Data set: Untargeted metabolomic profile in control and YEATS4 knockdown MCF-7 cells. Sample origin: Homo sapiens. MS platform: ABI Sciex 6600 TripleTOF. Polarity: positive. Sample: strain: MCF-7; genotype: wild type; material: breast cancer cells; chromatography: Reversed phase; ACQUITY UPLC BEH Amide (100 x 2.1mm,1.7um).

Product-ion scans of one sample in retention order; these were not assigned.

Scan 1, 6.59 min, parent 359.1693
226.124: 80
187.078: 106
184.078: 53
181.074: 53
179.063: 53
177.042: 53
162.028: 53
156.080: 53
155.086: 254
142.033: 53
130.055: 53
129.073: 53
127.094: 106
119.029: 133
116.076: 53
84.046: 80
76.021: 53
70.067: 999

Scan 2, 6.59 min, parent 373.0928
328.066: 72
257.088: 43
244.173: 72
244.044: 110
240.143: 86
232.148: 43
210.132: 43
201.042: 43
198.134: 43
155.089: 43
147.116: 43
141.107: 43
130.049: 43
129.105: 999
116.079: 43
101.109: 72
84.083: 257
70.066: 185

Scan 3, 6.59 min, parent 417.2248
417.223: 999
374.053: 155
287.150: 206
276.171: 103
269.126: 397
243.105: 155
227.107: 103
175.125: 467
172.082: 103
158.097: 103
154.064: 103
133.100: 103
129.109: 155
114.060: 103
111.046: 155
102.056: 206
86.061: 103
70.068: 155

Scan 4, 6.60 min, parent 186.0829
181.049: 500
145.015: 500
140.152: 999
127.010: 999
123.066: 500
122.087: 500
113.003: 999
112.067: 428
106.884: 428
106.073: 500
103.013: 500
101.018: 500
98.061: 500
93.057: 500
86.919: 500
85.003: 999
81.037: 500
56.964: 500

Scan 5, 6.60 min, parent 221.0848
207.876: 500
204.117: 999
189.100: 749
158.059: 250
151.865: 500
148.106: 250
134.029: 250
130.073: 500
127.061: 250
120.015: 250
114.053: 250
88.040: 500
74.023: 500
70.028: 500
64.028: 250
62.931: 500
60.045: 999
42.035: 250

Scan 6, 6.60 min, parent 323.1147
288.074: 105
231.055: 71
185.044: 110
181.066: 179
177.038: 999
169.069: 38
160.009: 60
131.051: 319
130.052: 558
129.068: 48
113.036: 95
112.043: 90
92.016: 132
85.042: 108
84.045: 56
81.031: 45
76.042: 49
74.009: 58

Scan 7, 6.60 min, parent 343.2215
343.219: 244
326.195: 325
288.074: 244
240.243: 163
228.123: 163
226.164: 163
213.127: 163
187.112: 589
177.040: 999
169.140: 163
156.080: 163
149.043: 163
147.116: 244
131.049: 325
130.055: 325
85.043: 163
81.037: 163
70.068: 536

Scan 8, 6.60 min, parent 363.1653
345.084: 103
274.112: 206
217.099: 206
199.076: 103
187.084: 206
170.055: 103
159.091: 103
141.070: 103
129.066: 455
106.054: 257
102.056: 999
101.075: 103
86.100: 103
84.048: 154
68.993: 51
56.049: 103
44.052: 103
40.960: 103

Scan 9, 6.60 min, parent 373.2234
356.064: 37
328.073: 50
312.066: 37
296.096: 50
279.072: 50
276.161: 37
244.180: 37
244.042: 108
240.143: 50
210.128: 50
198.134: 37
181.106: 50
175.123: 62
129.106: 999
116.076: 62
102.059: 25
84.081: 210
70.069: 50

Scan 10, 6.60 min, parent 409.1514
368.033: 298
350.083: 198
226.077: 858
222.135: 99
218.011: 99
212.051: 99
211.064: 99
209.116: 99
208.105: 99
206.049: 99
173.120: 99
157.105: 198
150.026: 99
146.986: 999
129.103: 198
86.100: 298
84.083: 198
46.066: 99

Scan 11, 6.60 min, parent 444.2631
409.241: 96
347.196: 96
346.050: 96
330.041: 96
329.202: 192
311.183: 192
230.157: 96
226.079: 144
216.143: 144
200.149: 192
155.116: 48
147.119: 48
141.062: 48
129.106: 999
122.940: 96
112.091: 96
84.084: 144
70.069: 96

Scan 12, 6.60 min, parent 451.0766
451.073: 999
249.788: 115
228.915: 115
222.109: 115
219.056: 115
213.137: 115
201.030: 115
200.147: 230
185.151: 115
184.066: 115
145.045: 115
129.103: 115
110.072: 115
102.038: 115
85.064: 115
78.965: 115
70.066: 115
40.945: 115

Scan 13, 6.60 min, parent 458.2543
458.253: 999
440.244: 23
422.233: 23
361.200: 112
343.175: 135
329.207: 17
326.152: 23
315.185: 23
308.148: 29
301.162: 17
255.151: 59
197.106: 151
172.114: 29
169.072: 17
116.074: 50
115.095: 17
112.092: 17
70.067: 49

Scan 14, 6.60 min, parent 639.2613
458.259: 999
361.208: 123
343.186: 123
331.112: 487
308.141: 123
231.087: 41
210.103: 41
197.108: 165
187.105: 41
176.188: 41
169.070: 41
149.883: 41
133.988: 41
116.065: 41
115.083: 41
112.091: 41
84.081: 82
70.067: 82

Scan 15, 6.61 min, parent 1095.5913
1095.591: 999
576.880: 25
544.068: 25
518.924: 25
386.313: 25
383.437: 25
377.710: 25
346.063: 25
331.102: 25
330.080: 50
294.092: 25
282.149: 25
249.057: 25
228.862: 25
219.264: 25
187.218: 25
159.056: 25
73.927: 25

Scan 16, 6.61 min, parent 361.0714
284.140: 400
245.123: 599
224.110: 400
215.117: 999
187.116: 599
173.092: 400
172.112: 400
165.065: 400
158.098: 599
147.123: 400
140.085: 400
136.071: 599
134.062: 400
129.105: 400
122.075: 400
115.097: 400
112.091: 400
70.069: 599

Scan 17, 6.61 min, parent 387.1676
346.061: 103
300.119: 69
187.122: 69
184.082: 999
167.092: 69
157.840: 34
144.873: 34
141.108: 69
136.067: 237
135.041: 34
134.034: 69
131.041: 34
130.090: 34
127.086: 69
125.002: 69
123.021: 34
86.102: 103
70.068: 103

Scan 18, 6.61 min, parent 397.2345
397.233: 134
379.224: 89
298.104: 89
284.180: 89
266.178: 89
251.124: 223
250.110: 89
184.076: 178
130.050: 89
118.004: 45
116.153: 45
110.075: 344
101.090: 45
100.078: 999
98.040: 45
89.111: 45
79.927: 45
72.051: 45

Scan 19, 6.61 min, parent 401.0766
397.231: 148
383.220: 148
342.915: 222
291.037: 148
272.089: 148
250.105: 148
234.983: 222
229.052: 222
211.047: 222
173.029: 148
155.014: 999
151.113: 148
136.064: 148
116.073: 222
112.045: 74
98.983: 519
80.973: 74
40.068: 74

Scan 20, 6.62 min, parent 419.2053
419.209: 999
401.190: 93
371.175: 93
273.134: 362
255.115: 93
227.076: 192
175.123: 628
158.098: 155
149.031: 62
122.076: 62
116.070: 124
112.088: 124
88.040: 62
85.106: 62
71.089: 93
70.066: 62
60.045: 62
57.071: 62

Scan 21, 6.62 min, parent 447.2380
447.237: 999
429.233: 53
419.192: 38
412.200: 38
403.213: 50
332.169: 38
287.145: 91
269.130: 76
255.104: 63
175.123: 217
158.097: 66
126.060: 38
116.074: 38
115.095: 30
112.092: 30
102.055: 30
71.086: 23
70.068: 38

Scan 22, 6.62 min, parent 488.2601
447.237: 999
429.207: 179
345.191: 179
341.202: 269
287.145: 179
249.124: 179
240.145: 359
226.132: 90
195.109: 90
185.101: 179
175.132: 179
173.100: 269
172.084: 90
169.103: 179
158.007: 90
157.110: 90
148.072: 90
141.103: 179

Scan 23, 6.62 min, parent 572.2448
528.156: 130
488.285: 195
470.247: 130
368.027: 130
295.115: 618
243.241: 65
240.112: 65
236.918: 65
209.210: 65
199.124: 65
183.862: 65
173.090: 65
163.067: 999
161.076: 65
149.968: 65
103.123: 65
95.857: 65
70.063: 65

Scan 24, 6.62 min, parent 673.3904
673.384: 999
572.342: 108
361.981: 108
320.692: 54
312.001: 54
295.110: 108
287.991: 54
280.339: 54
276.049: 54
260.822: 108
250.248: 54
250.088: 54
203.108: 108
199.072: 54
189.198: 54
184.047: 54
163.888: 54
163.076: 54

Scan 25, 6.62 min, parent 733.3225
673.388: 141
635.332: 999
633.371: 70
366.672: 35
347.050: 35
340.341: 35
308.109: 35
293.336: 35
280.042: 35
258.882: 35
222.068: 35
137.165: 35
121.091: 35
98.047: 35
86.869: 35
74.055: 35
56.941: 35
54.060: 35

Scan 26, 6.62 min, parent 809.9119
809.904: 999
733.326: 267
712.131: 99
635.332: 385
410.838: 49
396.181: 49
392.887: 99
379.110: 49
360.378: 49
351.148: 49
343.303: 49
336.316: 49
315.951: 49
305.151: 49
275.706: 99
209.783: 49
188.912: 49
171.041: 49

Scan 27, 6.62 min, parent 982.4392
982.436: 999
810.436: 43
809.912: 32
809.452: 22
793.351: 22
691.328: 165
675.133: 22
403.267: 11
370.131: 11
330.080: 11
325.132: 11
312.319: 11
308.102: 11
292.093: 11
273.877: 11
245.235: 11
171.063: 11
163.040: 11

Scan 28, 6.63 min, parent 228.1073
182.121: 95
165.090: 143
164.090: 95
157.084: 190
156.085: 95
136.092: 95
123.081: 143
122.076: 143
121.083: 95
111.078: 750
110.075: 999
96.062: 143
95.066: 95
84.065: 95
83.068: 95
81.047: 190
79.056: 95
69.047: 48

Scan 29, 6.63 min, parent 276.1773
276.175: 104
259.143: 58
242.127: 44
175.127: 194
158.102: 73
140.082: 44
120.068: 44
116.079: 44
115.089: 73
112.088: 352
102.059: 44
88.077: 58
84.048: 86
74.063: 58
70.066: 999
60.056: 232
44.052: 58
43.030: 29

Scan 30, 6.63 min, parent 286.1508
189.092: 436
142.055: 60
127.091: 60
124.011: 60
116.076: 60
114.060: 121
111.081: 60
110.073: 60
100.056: 60
86.061: 453
84.048: 30
81.035: 30
76.045: 30
72.079: 30
71.050: 30
70.068: 999
69.069: 30
68.057: 30

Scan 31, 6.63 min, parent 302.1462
245.119: 52
199.116: 52
187.074: 35
141.107: 69
130.053: 35
127.089: 180
102.055: 35
101.038: 17
99.095: 17
95.055: 17
86.063: 35
85.033: 17
84.050: 52
81.071: 17
70.068: 999
68.055: 17
67.060: 17
46.052: 17

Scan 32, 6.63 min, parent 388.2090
388.207: 836
289.173: 337
210.093: 449
184.078: 337
175.123: 561
129.057: 999
127.088: 337
115.086: 224
112.092: 224
111.052: 337
101.061: 337
100.046: 224
86.095: 224
83.049: 224
74.060: 337
71.087: 337
70.069: 337
57.070: 337

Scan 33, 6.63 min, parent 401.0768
388.210: 89
342.928: 179
291.013: 89
234.983: 179
229.064: 89
211.051: 134
173.033: 134
155.014: 999
147.070: 45
137.005: 89
136.061: 45
130.036: 45
129.062: 45
116.074: 89
98.988: 241
97.036: 89
85.078: 89
70.066: 134

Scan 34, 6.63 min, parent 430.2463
315.175: 159
301.133: 119
297.171: 235
267.151: 119
186.131: 568
168.116: 79
157.068: 79
156.066: 159
155.016: 79
147.114: 79
141.110: 79
129.105: 999
123.077: 119
122.076: 302
116.073: 119
101.110: 79
84.082: 198
70.068: 79

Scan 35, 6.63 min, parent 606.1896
606.184: 999
436.097: 131
430.177: 263
412.146: 131
368.035: 131
267.117: 66
260.091: 66
258.058: 66
243.055: 66
186.133: 131
171.085: 263
169.061: 131
130.047: 66
129.103: 66
70.064: 66
68.993: 131
43.978: 66
41.045: 66

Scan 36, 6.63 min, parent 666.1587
666.169: 157
649.140: 999
535.107: 157
514.056: 535
497.129: 157
400.039: 236
398.066: 157
348.085: 157
319.081: 157
318.035: 157
302.048: 236
301.070: 157
232.069: 79
204.040: 79
178.085: 79
164.030: 79
145.050: 79
136.069: 157

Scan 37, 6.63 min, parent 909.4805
909.478: 999
791.018: 56
649.136: 85
430.040: 28
330.067: 28
318.078: 28
301.902: 28
294.256: 28
291.707: 28
286.077: 28
264.050: 28
256.172: 28
225.174: 28
223.973: 28
138.976: 28
132.111: 28
101.059: 28
79.006: 28

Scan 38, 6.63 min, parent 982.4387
982.449: 999
979.430: 16
909.491: 53
691.314: 64
682.279: 16
436.323: 8
427.807: 8
418.772: 8
365.231: 8
320.680: 8
280.692: 8
251.084: 8
228.166: 8
222.156: 8
195.991: 8
184.786: 8
130.025: 8
55.963: 8

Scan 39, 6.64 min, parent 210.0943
210.093: 666
195.109: 333
164.113: 333
151.841: 333
140.100: 285
138.900: 285
137.979: 285
136.910: 285
136.071: 285
122.072: 333
117.052: 333
111.067: 333
110.075: 333
93.053: 285
92.069: 285
70.068: 666
59.053: 999
40.965: 285

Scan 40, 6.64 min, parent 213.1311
116.075: 58
110.073: 11
70.067: 999

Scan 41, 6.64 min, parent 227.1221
164.086: 66
156.082: 146
152.083: 21
122.073: 115
110.075: 999
95.062: 83
93.046: 70
83.062: 49
70.066: 27
68.052: 11

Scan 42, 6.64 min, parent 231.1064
110.073: 18
70.067: 999

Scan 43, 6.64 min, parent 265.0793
223.978: 194
196.970: 68
151.870: 34
144.053: 177
130.089: 34
122.073: 999
117.848: 17
113.033: 51
109.000: 17
108.051: 17
89.928: 17
86.098: 17
81.045: 178
80.050: 34
78.971: 17
70.067: 420
68.053: 34
42.041: 17

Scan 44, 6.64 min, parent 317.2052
272.131: 400
246.167: 400
229.139: 400
203.156: 599
184.110: 400
175.127: 400
172.116: 400
158.091: 400
147.083: 999
130.049: 400
122.075: 799
119.092: 400
116.075: 599
115.089: 599
70.066: 799
60.059: 400
46.067: 799
42.033: 200

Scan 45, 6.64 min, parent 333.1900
333.192: 125
297.176: 72
204.141: 729
187.116: 102
186.128: 205
169.069: 72
147.114: 316
141.108: 58
137.069: 199
136.066: 188
130.089: 297
129.106: 999
123.058: 43
112.040: 179
102.058: 192
101.115: 58
84.082: 939
60.047: 105

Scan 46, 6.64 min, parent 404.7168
308.181: 321
295.183: 321
254.172: 321
204.141: 482
193.090: 321
157.068: 321
147.126: 321
141.103: 161
136.066: 161
130.092: 321
129.106: 999
120.083: 482
117.068: 321
113.072: 321
106.055: 321
84.083: 482
70.067: 643
60.049: 321

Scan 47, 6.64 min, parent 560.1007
560.103: 86
542.074: 52
524.069: 52
428.064: 263
348.085: 999
250.097: 17
233.132: 17
232.086: 35
187.143: 17
170.971: 17
150.083: 17
136.066: 860
132.888: 35
120.097: 17
115.888: 17
111.982: 17
97.029: 52
48.077: 17

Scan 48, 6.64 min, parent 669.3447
652.148: 182
560.329: 182
507.289: 182
428.066: 365
366.154: 999
348.090: 365
304.204: 365
204.095: 523
193.049: 91
187.115: 456
186.082: 274
139.155: 91
136.066: 365
126.059: 182
119.084: 91
104.081: 91
86.098: 182
62.936: 91

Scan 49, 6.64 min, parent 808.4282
808.429: 999
805.898: 13
637.119: 13
520.533: 13
507.286: 13
366.170: 13
304.190: 13
277.846: 6
275.261: 6
273.141: 6
269.248: 6
247.119: 6
241.122: 6
237.145: 6
234.185: 6
214.189: 6
184.053: 6
157.985: 6

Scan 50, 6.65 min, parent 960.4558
960.461: 434
881.513: 19
808.421: 201
757.344: 19
669.339: 175
657.265: 292
633.308: 19
541.423: 19
507.280: 999
489.292: 19
454.171: 29
366.151: 130
304.199: 301
292.103: 48
274.108: 19
204.097: 245
187.120: 38
186.078: 19

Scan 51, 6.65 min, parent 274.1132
199.076: 999
181.066: 315
175.123: 153
171.081: 427
169.067: 829
153.071: 255
145.067: 153
130.052: 102
125.076: 800
116.077: 102
108.048: 102
102.065: 102
99.059: 255
84.047: 255
80.051: 102
70.064: 102
60.045: 102
56.046: 102

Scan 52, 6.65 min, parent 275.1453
198.082: 219
175.123: 219
170.066: 164
158.098: 164
155.032: 164
152.076: 273
140.085: 164
130.097: 164
118.054: 164
116.071: 219
115.091: 320
112.089: 375
100.039: 164
95.067: 164
88.078: 164
71.049: 273
70.067: 999
60.058: 164

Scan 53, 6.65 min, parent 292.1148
222.091: 999
172.071: 500
167.032: 500
155.030: 500
152.071: 500
136.046: 500
129.063: 500
123.047: 500
121.027: 999
114.057: 999
112.043: 500
111.061: 999
110.031: 500
99.059: 999
88.040: 500
84.050: 500
70.066: 999
66.079: 500

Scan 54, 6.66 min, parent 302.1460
285.200: 47
245.123: 71
227.112: 47
205.088: 71
169.105: 47
155.088: 47
143.088: 71
141.102: 94
128.075: 47
127.091: 224
116.070: 47
102.054: 47
86.060: 24
84.050: 24
83.054: 24
70.066: 999
62.082: 24
44.055: 24

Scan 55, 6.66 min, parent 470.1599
386.119: 76
355.205: 113
341.233: 76
337.201: 113
323.093: 151
295.103: 573
256.095: 76
238.076: 76
213.131: 999
208.063: 113
189.038: 76
176.065: 76
136.061: 76
129.102: 247
113.973: 76
83.118: 38
81.035: 38
70.067: 151

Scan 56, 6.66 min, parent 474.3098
474.306: 999
341.197: 37
323.186: 37
295.103: 25
287.171: 25
263.140: 25
254.120: 25
244.182: 25
230.157: 49
213.139: 37
209.080: 25
189.167: 97
176.063: 25
143.125: 25
130.089: 25
129.105: 142
84.082: 108
70.069: 25

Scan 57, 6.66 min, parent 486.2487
486.244: 999
474.309: 513
427.194: 63
425.935: 63
389.191: 63
374.042: 63
371.180: 127
354.152: 95
331.122: 63
272.185: 95
258.119: 95
255.111: 95
227.108: 63
189.169: 63
127.055: 63
116.074: 63
112.092: 32
70.066: 95

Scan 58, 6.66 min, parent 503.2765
503.280: 999
486.250: 307
355.189: 108
300.166: 108
245.130: 108
242.122: 108
176.078: 54
175.129: 54
119.983: 54
114.896: 54
111.999: 54
104.104: 54
100.063: 54
98.047: 54
95.996: 54
82.037: 54
78.968: 54
70.067: 108

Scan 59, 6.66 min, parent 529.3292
529.329: 999
511.313: 56
503.277: 84
442.317: 56
424.289: 56
374.056: 56
228.155: 112
213.088: 56
211.139: 56
197.140: 84
195.079: 28
184.087: 28
173.179: 28
169.144: 28
152.076: 28
139.091: 28
90.006: 28
70.066: 28

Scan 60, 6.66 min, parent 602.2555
585.227: 104
584.231: 260
529.329: 297
474.193: 104
456.189: 208
408.244: 156
407.259: 104
399.242: 104
345.141: 260
327.135: 999
258.112: 260
213.094: 156
200.121: 104
161.152: 52
129.065: 104
101.072: 104
100.064: 52
90.905: 52

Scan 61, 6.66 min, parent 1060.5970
1060.601: 999
602.353: 120
602.239: 120
408.244: 80
398.282: 40
345.102: 40
330.085: 40
327.132: 80
312.198: 40
310.187: 40
247.070: 40
189.912: 40
150.185: 40
104.031: 40
97.019: 40
94.862: 40
81.923: 40
61.918: 40

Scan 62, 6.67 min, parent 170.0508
135.064: 17
125.073: 61
124.094: 999
109.080: 454
107.069: 42
97.081: 139
96.073: 391
95.062: 125
93.046: 34
83.063: 667
82.056: 25
81.045: 174
80.055: 17
68.051: 99
67.043: 25
66.036: 25
56.051: 96
41.042: 17

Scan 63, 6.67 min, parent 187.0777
124.089: 999
107.071: 200
104.042: 200
103.007: 200
99.098: 200
98.981: 200
97.076: 400
96.073: 799
88.021: 400
84.047: 599
83.066: 799
81.047: 400
70.064: 400
68.052: 200
60.056: 200
56.048: 400
55.056: 200
43.021: 400

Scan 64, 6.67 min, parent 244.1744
185.097: 63
157.102: 31
155.086: 31
147.117: 31
130.093: 31
129.106: 31
123.057: 31
116.073: 47
112.051: 31
101.112: 31
85.032: 16
84.082: 999
82.991: 16
71.054: 16
70.068: 78
57.034: 31
43.019: 16
42.035: 16

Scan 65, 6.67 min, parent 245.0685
142.035: 403
114.045: 66
108.048: 66
107.074: 33
102.977: 33
101.113: 66
100.024: 33
98.000: 33
85.081: 99
84.083: 244
80.051: 132
76.029: 33
71.053: 33
70.066: 999
66.973: 33
58.069: 33
56.048: 33
40.962: 33

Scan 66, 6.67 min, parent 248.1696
147.114: 139
136.069: 139
130.092: 424
129.105: 348
124.042: 209
97.041: 139
87.058: 139
85.023: 70
84.082: 999
74.062: 608
73.042: 139
72.081: 139
70.068: 139
68.947: 70
60.044: 70
56.053: 70
44.050: 70
43.009: 70

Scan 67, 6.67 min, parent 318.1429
159.056: 148
158.098: 148
148.086: 443
147.085: 148
145.967: 148
124.072: 148
120.083: 148
116.074: 148
115.136: 148
113.045: 148
110.073: 148
96.889: 148
88.037: 148
86.057: 148
84.023: 148
70.068: 999
58.981: 148
47.923: 148

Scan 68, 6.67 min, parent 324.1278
289.075: 339
243.053: 339
195.083: 254
186.028: 339
182.068: 254
178.042: 999
177.038: 743
140.017: 170
132.055: 254
131.059: 339
130.053: 636
113.039: 254
112.040: 170
92.024: 170
85.043: 170
84.046: 424
76.022: 170
46.069: 170

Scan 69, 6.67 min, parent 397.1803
300.171: 27
298.109: 41
250.105: 81
203.100: 27
147.077: 27
136.067: 69
130.053: 41
121.051: 27
120.051: 27
101.065: 14
100.078: 999
97.030: 27
84.963: 14
84.043: 14
72.046: 41
70.064: 27
61.013: 14
58.066: 14

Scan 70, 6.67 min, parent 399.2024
340.929: 158
298.112: 119
284.131: 79
250.099: 999
231.100: 79
227.105: 119
213.125: 79
199.118: 79
173.098: 79
136.062: 507
116.077: 79
102.059: 264
101.079: 79
100.076: 198
97.031: 198
74.062: 79
70.068: 198
56.058: 40

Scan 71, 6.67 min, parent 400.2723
313.199: 666
284.135: 666
251.104: 999
250.101: 999
204.141: 666
173.103: 666
169.136: 666
158.097: 666
136.067: 666
129.109: 999
116.073: 333
111.074: 666
106.052: 333
102.059: 333
100.077: 666
97.030: 666
86.100: 666
70.066: 999

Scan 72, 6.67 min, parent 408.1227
390.231: 666
372.172: 666
293.103: 666
279.096: 666
261.069: 666
253.131: 666
236.109: 666
215.056: 666
208.112: 666
185.101: 666
176.039: 999
167.083: 666
149.029: 333
144.016: 333
142.174: 333
131.030: 333
126.055: 333
76.023: 666

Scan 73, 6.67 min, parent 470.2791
470.281: 137
401.992: 68
386.117: 137
355.205: 103
337.208: 68
323.093: 103
295.113: 171
280.094: 68
274.108: 68
258.155: 68
256.088: 68
238.081: 68
213.131: 999
162.026: 68
130.057: 68
129.105: 469
116.073: 68
70.066: 68

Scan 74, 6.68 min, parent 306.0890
231.104: 66
186.030: 66
185.046: 101
181.068: 83
177.036: 288
169.063: 90
159.082: 164
131.051: 161
130.053: 380
113.039: 66
102.058: 75
92.016: 66
85.046: 92
84.047: 700
76.043: 111
74.062: 999
58.066: 53
56.051: 66
